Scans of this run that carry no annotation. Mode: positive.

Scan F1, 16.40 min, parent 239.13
- dominant [> 20 %]: 162.996, 220.926
- intermediate [5–20 %]: 178.991, 196.939
- minor [≤ 5 %]: 202.999, 122.954, 116.989, 132.994, 161.120, 211.072, 155.127, 149.172

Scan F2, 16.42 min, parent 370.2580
- dominant [> 20 %]: 299.213, 317.143, 335.090, 196.981, 263.246, 281.196
- intermediate [5–20 %]: 179.064, 351.318, 352.295, 289.123, 325.032, 321.380, 157.028, 334.198

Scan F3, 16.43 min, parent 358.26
- dominant [> 20 %]: 323.072, 291.262, 264.997, 273.206, 339.989, 341.110, 330.283, 253.303, 255.300, 113.073, 334.775, 322.239, 237.208, 197.233

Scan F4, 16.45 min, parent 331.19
- dominant [> 20 %]: 313.158, 271.297
- intermediate [5–20 %]: 295.138, 277.187, 150.867, 289.294
- minor [≤ 5 %]: 161.140, 217.132, 214.970, 285.144, 287.191, 225.054, 199.141, 290.044

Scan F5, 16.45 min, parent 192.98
- dominant [> 20 %]: 151.832, 175.067, 118.959
- intermediate [5–20 %]: 119.886, 117.100, 147.051, 165.091, 151.065, 137.158, 134.907, 132.883, 149.134, 173.944
- minor [≤ 5 %]: 121.089

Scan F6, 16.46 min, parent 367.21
- dominant [> 20 %]: 349.029, 331.125, 313.284
- intermediate [5–20 %]: 253.137, 323.263, 350.101, 181.883, 285.330
- minor [≤ 5 %]: 321.282, 325.206, 330.166, 241.036, 287.145, 137.180

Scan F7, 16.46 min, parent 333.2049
- dominant [> 20 %]: 315.237, 297.195
- intermediate [5–20 %]: 251.180, 287.112, 279.260, 236.902, 201.200, 316.095, 185.214, 261.133, 304.841
- minor [≤ 5 %]: 272.866, 240.964, 277.096

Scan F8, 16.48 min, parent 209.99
- dominant [> 20 %]: 168.872, 127.037, 194.080
- intermediate [5–20 %]: 191.151, 153.989, 150.189, 168.094, 181.143, 192.086, 151.088, 145.903, 193.080, 140.064, 167.047

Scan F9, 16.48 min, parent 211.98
- dominant [> 20 %]: 170.066
- intermediate [5–20 %]: 194.128, 170.891
- minor [≤ 5 %]: 195.037, 152.076, 175.931, 169.038, 193.203

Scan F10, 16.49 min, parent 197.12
- dominant [> 20 %]: 179.068, 135.005
- intermediate [5–20 %]: 161.046
- minor [≤ 5 %]: 155.062, 133.027, 137.104, 107.051, 150.853

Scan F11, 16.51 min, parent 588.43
- dominant [> 20 %]: 571.117, 570.468
- intermediate [5–20 %]: 571.675, 382.236, 552.945, 452.156, 512.739, 410.062, 277.208, 513.241, 559.394
- minor [≤ 5 %]: 265.955, 335.345, 323.351

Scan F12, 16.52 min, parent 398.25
- dominant [> 20 %]: 321.320, 271.018, 203.193, 380.987, 262.948, 380.287, 363.142, 345.317, 388.852, 331.014, 235.975, 352.091, 335.086, 299.283

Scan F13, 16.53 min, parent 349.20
- dominant [> 20 %]: 331.112, 313.082
- intermediate [5–20 %]: 295.168, 221.132, 233.138, 277.242, 159.167, 205.042, 215.227, 284.972
- minor [≤ 5 %]: 307.883, 241.155, 177.057, 175.014

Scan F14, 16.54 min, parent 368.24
- dominant [> 20 %]: 351.162, 200.023, 297.117, 350.342, 314.924, 280.350, 333.007, 332.227, 279.233
- intermediate [5–20 %]: 327.211, 338.418, 322.921, 251.056, 256.221

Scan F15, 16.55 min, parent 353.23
- dominant [> 20 %]: 335.082, 317.123, 299.157
- intermediate [5–20 %]: 281.189, 247.165, 259.243, 326.194, 272.153, 293.328
- minor [≤ 5 %]: 200.187, 295.084, 325.347, 279.051, 315.171

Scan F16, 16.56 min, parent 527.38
- dominant [> 20 %]: 277.020, 403.238, 219.128, 420.979, 509.276, 469.143, 480.732, 335.058, 451.449, 489.050, 379.943
- intermediate [5–20 %]: 413.127, 466.944, 333.786

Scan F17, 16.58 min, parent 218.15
- dominant [> 20 %]: 186.983, 169.015, 125.985, 144.978, 176.816, 176.039, 158.991, 90.899, 114.025, 143.131
- intermediate [5–20 %]: 200.066, 104.976, 99.867, 197.012

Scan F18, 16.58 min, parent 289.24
- dominant [> 20 %]: 271.126, 231.222
- intermediate [5–20 %]: 246.995, 229.123, 233.189, 205.061, 109.056, 253.316, 272.207, 225.129, 228.132, 243.063, 262.137, 259.184

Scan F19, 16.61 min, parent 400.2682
- dominant [> 20 %]: 384.105, 313.178, 339.135, 331.384, 349.183, 333.119, 357.404, 393.213, 366.101, 147.096, 367.286, 310.892, 287.349
- intermediate [5–20 %]: 253.232

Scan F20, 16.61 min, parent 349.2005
- dominant [> 20 %]: 332.218, 314.075
- intermediate [5–20 %]: 340.227, 296.088, 332.972, 264.972, 278.138, 315.000, 216.226, 305.206, 321.010, 223.057, 334.298, 209.114

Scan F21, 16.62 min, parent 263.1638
- dominant [> 20 %]: 204.103, 246.044, 160.031, 186.080, 207.938, 190.091, 148.057, 176.049, 162.144, 218.108, 222.996
- intermediate [5–20 %]: 158.043, 147.035, 227.993

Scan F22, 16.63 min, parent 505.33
- dominant [> 20 %]: 447.395, 487.288, 359.023, 403.391, 389.239, 273.120
- intermediate [5–20 %]: 486.505, 401.070, 375.247, 459.394, 490.004, 331.299, 348.077, 393.431

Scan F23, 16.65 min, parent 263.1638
- dominant [> 20 %]: 203.162, 245.132, 207.092, 189.049, 185.080, 159.010, 147.028, 161.003, 175.050, 157.009, 227.100, 217.083, 218.129, 163.008

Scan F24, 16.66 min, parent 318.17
- dominant [> 20 %]: 300.153, 217.003, 261.994, 203.102, 176.965
- intermediate [5–20 %]: 259.061, 114.127, 273.078, 232.955, 205.073, 245.271, 289.753, 189.163, 260.817

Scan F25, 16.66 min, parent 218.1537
- dominant [> 20 %]: 177.039, 188.063, 203.221, 200.945, 170.054, 187.034, 143.978, 126.012, 146.164, 144.958, 178.009, 104.937, 127.111, 160.126

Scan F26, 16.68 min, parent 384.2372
- dominant [> 20 %]: 313.135, 349.050, 366.650, 338.972, 331.049, 366.008, 233.208
- intermediate [5–20 %]: 197.197, 285.161, 295.359, 320.954, 267.304, 348.101, 249.007

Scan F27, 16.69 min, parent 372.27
- dominant [> 20 %]: 319.088, 337.002, 301.190, 354.087, 239.090, 309.299
- intermediate [5–20 %]: 243.112, 146.877, 329.033, 333.950, 355.005, 363.255, 198.974, 129.014

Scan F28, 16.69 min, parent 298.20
- dominant [> 20 %]: 298.199, 245.120, 280.190, 281.168
- intermediate [5–20 %]: 262.278, 253.153, 257.144, 263.197, 193.094, 183.079, 210.901, 227.202, 221.264, 179.130

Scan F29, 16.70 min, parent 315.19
- dominant [> 20 %]: 297.086, 269.246, 279.200
- intermediate [5–20 %]: 241.161, 251.192, 185.051, 274.162, 195.221, 193.106, 170.900, 261.274, 135.038, 201.255, 199.201

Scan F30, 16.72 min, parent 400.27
- dominant [> 20 %]: 383.010, 315.216, 382.042, 365.417, 347.154, 329.205, 297.329
- intermediate [5–20 %]: 322.329, 132.989, 265.137, 355.416, 376.214, 168.007, 351.162

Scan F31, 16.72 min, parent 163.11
- dominant [> 20 %]: 134.943, 106.970
- minor [≤ 5 %]: 121.889, 120.943, 90.951, 145.065

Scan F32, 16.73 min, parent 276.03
- dominant [> 20 %]: 234.950
- intermediate [5–20 %]: 216.244, 258.231, 257.258, 215.116, 261.108, 192.988, 259.119, 245.282, 260.221, 246.738, 230.810, 227.202
- minor [≤ 5 %]: 273.924

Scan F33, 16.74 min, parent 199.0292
- dominant [> 20 %]: 82.919, 96.964, 157.879, 106.999, 80.869, 92.973, 181.091, 94.987, 121.013, 68.941, 99.978, 114.097, 110.930, 128.118

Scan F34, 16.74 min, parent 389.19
- dominant [> 20 %]: 345.290, 371.161, 327.084
- intermediate [5–20 %]: 353.243, 320.257, 273.174, 342.743, 237.135, 329.400
- minor [≤ 5 %]: 281.204, 261.271, 193.144, 321.247, 326.284

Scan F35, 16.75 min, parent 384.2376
- dominant [> 20 %]: 367.364, 332.121, 350.119, 314.212, 296.147, 368.029, 234.091, 340.124, 286.322, 352.662
- intermediate [5–20 %]: 351.145, 270.225, 325.170, 304.348

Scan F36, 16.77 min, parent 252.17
- dominant [> 20 %]: 234.170, 211.162, 216.099, 220.179, 168.029, 233.185, 207.134, 235.022, 175.116
- intermediate [5–20 %]: 154.897, 202.229, 209.946, 193.141, 150.029

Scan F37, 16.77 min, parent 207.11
- dominant [> 20 %]: 189.058, 125.010, 68.916, 82.926, 150.939, 147.160, 165.078, 149.139, 161.047, 171.006
- intermediate [5–20 %]: 123.035, 132.921, 137.003, 110.936

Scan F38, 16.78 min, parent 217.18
- dominant [> 20 %]: 199.018, 175.926, 171.008, 175.058
- intermediate [5–20 %]: 171.964, 161.051, 204.834, 195.950, 208.140, 194.154, 97.051, 126.888, 184.922, 73.038

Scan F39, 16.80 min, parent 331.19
- dominant [> 20 %]: 313.098, 295.256
- intermediate [5–20 %]: 250.115, 285.105, 185.119, 159.074, 271.106, 155.020
- minor [≤ 5 %]: 193.109, 322.381, 237.238, 250.749, 187.162, 323.105

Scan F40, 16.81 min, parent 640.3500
- dominant [> 20 %]: 605.082, 284.860, 595.068, 568.453, 622.426, 281.262, 586.741, 352.112, 479.402
- intermediate [5–20 %]: 489.416, 313.252, 503.043, 513.279, 309.333

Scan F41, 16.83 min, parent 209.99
- dominant [> 20 %]: 192.068, 127.106, 168.981, 194.070, 154.000, 168.127, 191.041, 182.193
- intermediate [5–20 %]: 174.084, 159.171, 167.175, 180.992, 193.124, 128.143

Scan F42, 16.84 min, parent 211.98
- dominant [> 20 %]: 170.057
- intermediate [5–20 %]: 195.094, 194.124, 152.191
- minor [≤ 5 %]: 118.980, 192.838, 166.016

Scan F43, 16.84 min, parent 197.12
- dominant [> 20 %]: 179.077, 134.986
- intermediate [5–20 %]: 161.045, 137.023, 155.855, 155.062, 106.964, 164.811
- minor [≤ 5 %]: 169.038, 133.077, 109.010, 177.062, 119.057, 178.102

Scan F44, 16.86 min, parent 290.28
- dominant [> 20 %]: 97.945, 272.055
- intermediate [5–20 %]: 205.205, 262.121, 232.051, 149.012, 94.911
- minor [≤ 5 %]: 230.041, 190.039, 273.020, 231.106, 249.127, 108.998, 165.161

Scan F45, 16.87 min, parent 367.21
- dominant [> 20 %]: 349.062, 331.113, 313.198
- intermediate [5–20 %]: 321.063, 251.223, 233.213, 277.313, 303.185, 355.133, 159.153, 169.008, 311.285, 305.204, 343.338

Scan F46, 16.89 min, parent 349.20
- dominant [> 20 %]: 331.077, 313.204, 295.259, 233.117
- intermediate [5–20 %]: 185.108, 285.219, 214.950, 344.815, 181.110, 205.191, 276.929, 307.830, 201.067
- minor [≤ 5 %]: 148.969

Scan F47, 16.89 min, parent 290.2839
- dominant [> 20 %]: 98.021, 273.082, 98.958
- intermediate [5–20 %]: 193.102, 255.251, 206.030, 150.075, 231.146, 233.112, 123.943, 136.951, 273.955, 237.167, 217.156

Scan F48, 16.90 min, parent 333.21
- dominant [> 20 %]: 315.137, 162.923, 108.937
- intermediate [5–20 %]: 161.000, 135.039, 197.073
- minor [≤ 5 %]: 151.040, 126.975, 179.109, 133.052, 279.223, 119.007, 183.195, 149.146

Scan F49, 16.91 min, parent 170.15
- dominant [> 20 %]: 71.909, 113.914, 97.107
- intermediate [5–20 %]: 151.997, 128.126, 125.125, 99.990, 82.968, 152.957
- minor [≤ 5 %]: 124.049, 149.048, 129.054, 86.106, 112.045

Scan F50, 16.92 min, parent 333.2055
- dominant [> 20 %]: 317.071, 299.166
- intermediate [5–20 %]: 281.182, 149.011, 201.088, 289.113
- minor [≤ 5 %]: 222.803, 204.964, 291.362, 271.095, 263.100, 303.323, 187.191, 245.250

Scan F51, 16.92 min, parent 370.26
- dominant [> 20 %]: 299.145, 281.098, 317.243, 335.236
- intermediate [5–20 %]: 352.164, 201.137, 217.097, 253.173, 353.120, 271.207, 243.200, 227.119, 334.705
- minor [≤ 5 %]: 159.201

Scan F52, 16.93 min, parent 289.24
- dominant [> 20 %]: 271.139, 231.189, 108.896, 150.916, 229.193, 253.100
- intermediate [5–20 %]: 233.100, 247.036, 280.251, 161.020, 135.062, 220.822, 204.806, 211.100

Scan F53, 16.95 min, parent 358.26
- dominant [> 20 %]: 273.055, 291.019, 305.035, 193.051, 323.040, 340.311, 255.133
- intermediate [5–20 %]: 322.114, 161.158, 295.111, 153.118, 275.874, 185.018, 277.257

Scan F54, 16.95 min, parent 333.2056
- dominant [> 20 %]: 316.201, 109.069
- intermediate [5–20 %]: 163.180, 164.159, 298.025, 109.998, 288.352, 160.991
- minor [≤ 5 %]: 180.157, 325.353, 207.990, 145.138, 292.946, 280.271

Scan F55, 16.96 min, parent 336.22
- dominant [> 20 %]: 318.177, 300.267
- intermediate [5–20 %]: 282.160, 254.217, 299.767, 163.109, 276.328, 319.126, 206.119, 216.085
- minor [≤ 5 %]: 132.869, 292.083, 219.181, 274.041

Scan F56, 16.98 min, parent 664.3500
- dominant [> 20 %]: 646.896, 467.231, 323.224, 629.066, 484.835, 607.201
- intermediate [5–20 %]: 231.277, 611.326, 360.115, 646.200, 305.149, 485.379, 627.534, 203.114

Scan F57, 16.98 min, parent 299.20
- dominant [> 20 %]: 281.134, 263.249, 253.173
- intermediate [5–20 %]: 239.265, 257.113, 225.093, 197.104, 215.145, 229.168, 271.110, 185.178, 159.051, 237.172, 213.158

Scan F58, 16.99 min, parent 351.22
- dominant [> 20 %]: 333.048, 315.128
- intermediate [5–20 %]: 297.142, 305.359
- minor [≤ 5 %]: 279.186, 243.136, 240.867, 342.178, 237.166, 201.221

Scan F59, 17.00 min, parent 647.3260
- dominant [> 20 %]: 589.248, 629.182
- intermediate [5–20 %]: 549.185, 630.356, 320.655, 611.973, 532.104, 215.133, 347.222, 535.073, 609.165, 414.314, 628.527, 277.131

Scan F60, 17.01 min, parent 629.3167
- dominant [> 20 %]: 449.189, 611.310, 305.290, 431.146, 413.377
- intermediate [5–20 %]: 297.158, 375.206, 327.393, 610.634, 321.263, 583.030, 303.256, 282.993, 467.222

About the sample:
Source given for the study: sea water
Acquired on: TSQ Vantage (Thermo Scientific)
Sample: method: reverse phase LC, TSQ Vantage SRM, ESI; setting: coastal bay, surface water; material: surface seawater
Project: MetaboLights MTBLS293 - GNPS Metabolites from surface seawater collected in Narragansett Bay
MassIVE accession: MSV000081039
